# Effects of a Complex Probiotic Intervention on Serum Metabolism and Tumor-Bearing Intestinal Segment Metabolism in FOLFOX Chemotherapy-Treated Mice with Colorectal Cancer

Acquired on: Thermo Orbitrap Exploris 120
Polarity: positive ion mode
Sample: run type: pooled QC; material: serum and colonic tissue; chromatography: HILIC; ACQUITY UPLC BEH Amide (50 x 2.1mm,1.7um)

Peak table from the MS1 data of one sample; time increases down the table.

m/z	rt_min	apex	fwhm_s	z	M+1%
835.604	1.73	5.3e5	3	-	-
82.504	1.73	4.8e5	5	-	-
778.504	1.73	4.7e5	5	-	-
79.844	1.73	4.5e5	5	-	-
570.456	1.73	4.0e5	7	-	-
761.523	1.73	4.0e5	3	-	-
99.092	1.73	3.1e5	4	-	-
434.339	1.73	2.9e5	4	-	-
704.642	1.74	2.8e6	7	-	-
371.264	1.74	1.3e6	6	2	36
1073.834	1.74	1.2e6	4	2	101
1076.842	1.74	8.5e5	5	-	-
81.288	1.74	8.3e5	3	-	-
807.570	1.74	7.5e5	12	1	81
761.628	1.74	7.1e5	5	-	-
536.406	1.74	6.1e5	5	-	-
699.540	1.74	6.1e5	7	-	-
713.558	1.74	5.3e5	6	-	-
176.146	1.74	4.6e5	7	-	-
572.373	1.75	2.0e6	7	-	-
1065.852	1.75	1.9e6	5	2	130
714.563	1.75	1.6e6	6	-	-
704.067	1.75	1.2e6	7	-	-
724.547	1.75	1.1e6	7	-	-
783.569	1.75	8.8e5	10	-	-
944.680	1.75	7.3e5	3	-	-
75.061	1.75	7.1e5	2	-	-
155.174	1.75	6.6e5	3	-	-
596.344	1.75	6.0e5	5	-	-
763.599	1.75	5.1e5	7	-	-
610.184	1.75	5.1e5	65	-	-
383.789	1.75	4.8e5	5	-	-
410.290	1.75	4.3e5	5	-	-
785.591	1.75	4.3e5	9	-	-
176.142	1.75	3.1e5	5	-	-
302.214	1.76	3.0e6	5	1	14
508.376	1.76	1.7e6	7	1	41
176.018	1.76	1.2e6	5	-	-
182.048	1.76	1.1e6	3	-	-
175.896	1.76	1.0e6	7	-	-
687.542	1.76	9.7e5	6	1	46
811.606	1.76	7.7e5	11	-	-
740.520	1.76	6.8e5	7	-	-
175.890	1.76	5.5e5	5	-	-
684.200	1.76	5.4e5	4	-	-
711.543	1.77	1.5e6	7	1	36
78.510	1.77	1.3e6	6	-	-
174.103	1.77	8.0e5	7	-	-
636.495	1.77	7.3e5	5	-	-
703.102	1.77	6.9e5	7	-	-
391.777	1.77	6.8e5	3	-	-
986.728	1.77	6.3e5	3	-	-
356.280	1.77	5.7e5	7	-	-
80.729	1.77	5.3e5	7	-	-
76.730	1.78	1.8e6	7	-	-
1135.668	1.78	1.4e6	4	1	61
727.514	1.78	1.2e6	6	-	-
622.478	1.78	1.1e6	5	-	-
1114.687	1.78	6.5e5	3	-	-
550.330	1.78	6.2e5	7	-	-
621.495	1.78	5.0e5	4	-	-
76.841	1.78	3.5e5	6	-	-
151.032	1.78	3.5e5	3	-	-
506.360	1.79	2.2e6	5	1	33
86.096	1.79	1.1e6	3	-	-
634.482	1.79	8.4e5	5	-	-
90.091	1.79	3.2e5	5	-	-
582.295	1.80	3.2e6	5	-	-
606.296	1.80	2.5e6	5	-	-
539.390	1.80	2.5e6	6	-	-
494.360	1.80	1.8e6	6	1	28
75.061	1.80	1.5e6	4	-	-
108.056	1.80	1.2e6	14	-	-
525.426	1.80	7.9e5	5	-	-
590.380	1.80	6.3e5	5	-	-
632.947	1.80	5.9e5	3	-	-
697.524	1.80	5.9e5	3	-	-
283.172	1.80	5.4e5	5	-	-
75.172	1.80	5.4e5	5	-	-
584.310	1.80	5.3e5	3	-	-
100.039	1.80	5.1e5	40	-	-
713.497	1.80	4.8e5	3	-	-
129.066	1.80	3.8e5	5	-	-
130.159	1.80	3.1e5	11	-	-
673.526	1.81	1.9e6	5	1	40
342.264	1.81	1.8e6	5	1	17
165.051	1.81	7.6e5	9	-	-
1131.824	1.81	6.0e5	3	-	-
122.071	1.81	6.0e5	11	-	-
219.076	1.81	5.0e5	5	-	-
116.191	1.81	4.9e5	3	-	-
630.445	1.81	4.8e5	3	-	-
131.093	1.81	4.2e5	3	-	-
560.312	1.82	3.1e6	5	-	-
594.449	1.82	2.6e6	6	1	40
831.693	1.82	1.7e6	5	1	52
661.528	1.82	1.1e6	6	1	52
604.432	1.82	9.6e5	5	-	-
1003.708	1.82	9.4e5	3	1	63
1053.686	1.82	9.0e5	3	-	-
647.510	1.82	8.8e5	4	-	-
564.327	1.82	6.2e5	3	-	-
532.337	1.82	6.2e5	4	-	-
503.330	1.82	6.1e5	4	-	-
130.085	1.82	5.9e5	3	-	-
114.066	1.82	5.4e5	7	-	-
116.415	1.82	4.9e5	3	-	-
534.353	1.82	4.4e5	5	-	-
548.311	1.82	4.2e5	3	-	-
829.677	1.84	1.9e6	7	1	65
115.968	1.84	1.3e6	3	3	24
181.028	1.84	1.3e6	9	-	-
521.291	1.84	1.2e6	4	-	-
158.012	1.84	1.1e6	9	-	-
115.743	1.84	9.4e5	3	-	-
1032.702	1.84	8.9e5	3	-	-
1001.691	1.84	8.1e5	3	-	-
1103.795	1.84	7.2e5	3	-	-
116.079	1.84	6.3e5	3	-	-
1101.781	1.84	5.9e5	3	-	-
70.065	1.84	5.6e5	12	-	-
97.076	1.84	3.9e5	11	-	-
803.662	1.84	3.7e5	3	-	-
130.587	1.84	3.3e5	3	-	-
1029.686	1.85	2.6e6	4	1	49
140.002	1.85	2.4e6	8	-	-
975.678	1.85	1.9e6	3	-	-
999.679	1.85	1.7e6	3	1	44
749.444	1.85	1.5e6	3	-	-
598.387	1.85	9.4e5	5	-	-
199.001	1.85	9.1e5	11	-	-
827.662	1.85	7.1e5	7	-	-
98.975	1.85	5.3e5	10	-	-
592.434	1.85	5.3e5	5	-	-
85.076	1.85	4.4e5	4	-	-
220.108	1.85	3.1e5	4	-	-
1005.687	1.86	2.7e6	4	-	-
1037.654	1.86	2.4e6	4	-	-
455.187	1.86	2.3e6	3	-	-
112.964	1.86	1.9e6	3	-	-
228.098	1.86	1.6e6	4	-	-
600.400	1.86	1.5e6	4	1	36
1045.627	1.86	1.4e6	5	1	87
479.331	1.86	1.3e6	4	-	-
594.486	1.86	1.2e6	4	-	-
596.372	1.86	1.2e6	5	-	-
1027.668	1.86	9.9e5	4	1	79
184.077	1.86	9.8e5	5	-	-
618.308	1.86	8.6e5	4	-	-
985.662	1.86	8.3e5	3	-	-
961.661	1.86	8.2e5	5	-	-
115.631	1.86	8.2e5	4	-	-
509.343	1.86	8.0e5	5	-	-
124.085	1.86	7.9e5	4	-	-
1099.764	1.86	6.0e5	3	1	80
578.393	1.86	5.9e5	4	-	-
200.997	1.86	4.5e5	9	-	-
127.098	1.86	3.3e5	5	-	-
142.035	1.86	2.8e5	4	-	-
464.312	1.87	3.4e6	5	1	31
1021.626	1.87	3.2e6	3	1	62
1013.655	1.87	2.3e6	4	1	77
110.186	1.87	2.2e6	4	-	-
566.416	1.87	1.5e6	4	1	31
989.656	1.87	1.4e6	3	-	-
110.298	1.87	1.0e6	3	-	-
130.086	1.87	6.4e5	3	-	-
83.060	1.87	6.1e5	13	-	-
795.429	1.88	2.8e6	3	1	50
118.186	1.88	2.5e6	5	-	-
997.626	1.88	2.0e6	4	1	59
497.295	1.88	1.9e6	3	-	-
118.298	1.88	1.4e6	4	-	-
745.586	1.88	1.4e6	4	-	-
1061.657	1.88	1.3e6	6	1	97
592.471	1.88	1.3e6	4	-	-
120.853	1.88	1.2e6	5	-	-
1049.659	1.88	1.1e6	5	1	89
1058.720	1.88	9.0e5	5	-	-
626.394	1.88	8.8e5	3	-	-
933.630	1.88	7.0e5	3	-	-
594.308	1.88	6.9e5	3	-	-
120.965	1.88	6.7e5	4	-	-
480.308	1.89	2.5e6	4	-	-
717.553	1.89	2.2e6	4	-	-
1117.718	1.89	2.2e6	3	1	48
751.463	1.89	2.0e6	3	1	42
1105.718	1.89	2.0e6	3	1	57
771.429	1.89	1.7e6	2	-	-
483.326	1.89	1.6e6	5	-	-
1119.730	1.89	1.2e6	3	-	-
274.183	1.89	1.2e6	3	-	-
560.370	1.89	1.0e6	3	-	-
1085.655	1.89	9.0e5	7	-	-
1109.656	1.89	8.1e5	4	-	-
382.259	1.89	7.8e5	3	-	-
1097.745	1.89	6.4e5	4	-	-
142.086	1.89	5.5e5	4	-	-
128.082	1.89	4.6e5	9	-	-
1081.717	1.90	2.2e6	3	1	57
